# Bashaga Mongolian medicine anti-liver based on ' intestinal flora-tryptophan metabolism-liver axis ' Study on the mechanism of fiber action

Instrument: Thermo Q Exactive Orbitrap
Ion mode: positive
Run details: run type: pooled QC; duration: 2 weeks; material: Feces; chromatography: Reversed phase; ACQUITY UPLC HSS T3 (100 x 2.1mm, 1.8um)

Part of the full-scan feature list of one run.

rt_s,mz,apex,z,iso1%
178,307.1656,3.8e5,-,-
178,191.1182,3.1e5,-,-
178,301.1191,3.1e5,-,-
178,232.1547,2.8e5,-,-
178,320.1608,2.8e5,-,-
178,246.1240,2.7e5,-,-
180,286.1442,2.2e6,-,-
180,377.1459,2.1e6,-,-
180,349.1762,1.8e6,-,-
180,285.1237,1.2e6,1,25
180,247.1080,1.1e6,-,-
180,227.1029,5.3e5,-,-
180,326.1712,5.0e5,-,-
180,334.1761,4.5e5,-,-
180,277.1186,4.4e5,-,-
180,180.9901,3.9e5,-,-
180,333.1450,3.8e5,-,-
180,320.1860,2.9e5,-,-
180,317.1499,2.8e5,-,-
180,167.9821,2.6e5,-,-
182,493.2814,2.2e6,-,-
182,391.1867,1.6e6,-,-
182,165.0550,1.3e6,-,-
182,315.1665,1.2e6,-,-
182,164.0709,1.2e6,-,-
182,286.1764,1.1e6,-,-
182,330.2389,1.1e6,-,-
182,333.1812,1.1e6,-,-
182,228.1135,1.1e6,-,-
182,349.0120,1.0e6,-,-
182,211.1081,9.9e5,-,-
182,262.1189,8.8e5,-,-
182,251.1756,8.3e5,-,-
182,247.1443,7.6e5,-,-
182,234.1336,7.3e5,-,-
182,498.2815,7.2e5,-,-
182,359.2292,6.9e5,-,-
182,313.1627,6.8e5,-,-
182,207.0531,5.7e5,-,-
182,342.2391,5.7e5,-,-
182,322.1764,5.7e5,-,-
182,304.1659,5.6e5,-,-
182,308.1862,5.2e5,-,-
182,312.1921,4.9e5,-,-
182,352.1867,4.8e5,-,-
182,212.1282,4.6e5,-,-
182,211.1695,4.5e5,-,-
182,261.1238,4.5e5,-,-
182,236.1648,4.4e5,-,-
182,337.1873,4.2e5,-,-
182,335.1966,4.1e5,-,-
182,274.2016,4.0e5,-,-
182,536.2761,3.7e5,-,-
182,278.1409,3.4e5,-,-
182,394.1974,3.2e5,-,-
182,294.1705,3.0e5,-,-
182,229.1802,2.7e5,-,-
182,225.0761,2.1e5,-,-
185,194.1179,2.1e6,-,-
185,307.9855,1.9e6,-,-
185,114.0919,1.9e6,-,-
185,248.1398,1.8e6,-,-
185,158.0968,1.7e6,-,-
185,344.0332,1.4e6,-,-
185,438.2389,1.2e6,-,-
185,332.2183,1.2e6,-,-
185,161.0475,1.1e6,-,-
185,214.0866,1.0e6,-,-
185,144.0447,9.8e5,-,-
185,302.2077,9.1e5,-,-
185,308.1318,8.6e5,-,-
185,148.0395,8.4e5,-,-
185,343.0253,7.6e5,-,-
185,316.2123,7.6e5,-,-
185,285.1811,7.5e5,-,-
185,355.2230,7.4e5,-,-
185,373.2451,7.3e5,-,-
185,283.2017,6.3e5,-,-
185,342.2027,6.0e5,-,-
185,323.1968,6.0e5,-,-
185,268.1660,5.8e5,-,-
185,289.1185,5.3e5,-,-
185,211.1442,5.3e5,-,-
185,301.0858,4.5e5,-,-
185,317.1387,4.5e5,-,-
185,136.0396,4.2e5,-,-
185,241.1072,3.6e5,-,-
185,345.1449,3.3e5,-,-
185,287.1394,2.9e5,-,-
185,368.2185,2.2e5,-,-
187,225.1488,1.7e6,-,-
187,322.2016,1.6e6,-,-
187,222.0764,1.3e6,-,-
187,429.2966,1.1e6,-,-
187,461.2285,1.1e6,-,-
187,207.1384,1.1e6,-,-
187,316.2234,8.2e5,-,-
187,248.1649,7.2e5,-,-
187,161.1328,7.2e5,-,-
187,482.2866,5.7e5,-,-
187,289.1550,5.6e5,-,-
187,273.1600,3.8e5,-,-
187,193.0336,3.6e5,-,-
187,345.0982,2.7e5,-,-
189,274.1076,1.2e6,-,-
189,315.1231,1.0e6,-,-
189,375.1918,7.8e5,-,-
189,178.0502,7.4e5,-,-
189,363.2169,6.2e5,-,-
189,381.1918,5.9e5,-,-
189,393.2131,5.4e5,-,-
189,380.2183,5.0e5,-,-
189,409.2707,4.7e5,-,-
189,376.2230,4.6e5,-,-
189,338.1965,3.1e5,-,-
189,356.2183,2.5e5,-,-
189,153.0549,2.2e5,-,-
191,333.1336,2.0e6,-,-
191,232.1911,1.4e6,-,-
191,243.1230,1.3e6,-,-
191,344.2545,1.2e6,-,-
191,313.1183,7.3e5,-,-
191,283.1157,7.2e5,-,-
191,497.0429,6.9e5,-,-
191,336.1921,6.6e5,-,-
191,195.9938,4.6e5,-,-
191,366.2028,4.4e5,-,-
193,177.1278,2.0e6,-,-
193,336.2382,1.9e6,-,-
193,267.1207,1.8e6,-,-
193,411.2856,1.8e6,1,23
193,181.1226,1.5e6,-,-
193,145.1015,1.0e6,-,-
193,197.0812,9.1e5,-,-
193,367.1321,7.6e5,-,-
193,282.1340,7.6e5,-,-
193,245.1387,7.0e5,-,-
193,269.1372,6.9e5,-,-
193,254.0483,5.9e5,-,-
193,363.1555,5.8e5,-,-
193,318.1818,5.7e5,-,-
193,173.1328,5.2e5,-,-
193,109.1018,3.8e5,-,-
193,107.0862,3.7e5,-,-
193,348.1923,2.8e5,-,-
193,169.1226,2.2e5,-,-
193,129.0703,1.9e5,-,-
195,251.1645,1.9e6,1,18
195,144.1750,1.5e6,-,-
195,110.5223,1.3e6,-,-
195,378.2392,1.0e6,-,-
195,149.1329,1.0e6,-,-
195,149.0964,9.7e5,-,-
195,131.0859,9.6e5,-,-
195,475.3400,9.2e5,-,-
195,150.0586,8.4e5,-,-
195,250.1805,7.2e5,-,-
195,487.3499,6.5e5,-,-
195,405.2255,4.2e5,-,-
195,268.1547,3.0e5,-,-
197,484.3025,2.2e6,1,24
197,462.2888,2.1e6,1,25
197,367.2201,1.8e6,-,-
197,577.3352,1.6e6,-,-
197,413.3016,1.3e6,-,-
197,147.1171,1.2e6,-,-
197,252.1598,9.8e5,-,-
197,466.2920,9.3e5,-,-
197,225.1234,7.8e5,-,-
197,167.1070,7.6e5,-,-
197,367.2484,3.3e5,-,-
197,667.2969,2.8e5,-,-
197,221.0812,1.9e5,-,-
199,164.5229,1.9e6,-,-
199,287.0116,1.5e6,-,-
199,717.4669,1.1e6,-,-
199,286.2379,1.0e6,-,-
199,151.1121,7.5e5,-,-
199,169.0763,6.9e5,-,-
199,324.0896,6.8e5,-,-
199,175.1121,6.6e5,-,-
199,407.7930,5.9e5,-,-
199,117.0704,5.7e5,-,-
199,611.3437,5.5e5,-,-
199,165.1278,4.5e5,-,-
199,208.0971,4.3e5,-,-
199,163.1484,4.1e5,-,-
199,177.0913,3.1e5,-,-
199,139.0756,3.1e5,-,-
199,115.0547,2.8e5,-,-
199,169.0862,2.0e5,-,-
201,179.1069,2.4e6,-,-
201,225.1125,2.2e6,-,-
201,119.0860,1.2e6,-,-
201,340.5943,1.2e6,-,-
201,207.1019,1.1e6,-,-
201,165.0913,9.6e5,-,-
201,161.0964,7.7e5,-,-
201,137.0964,7.3e5,-,-
201,266.1390,6.6e5,-,-
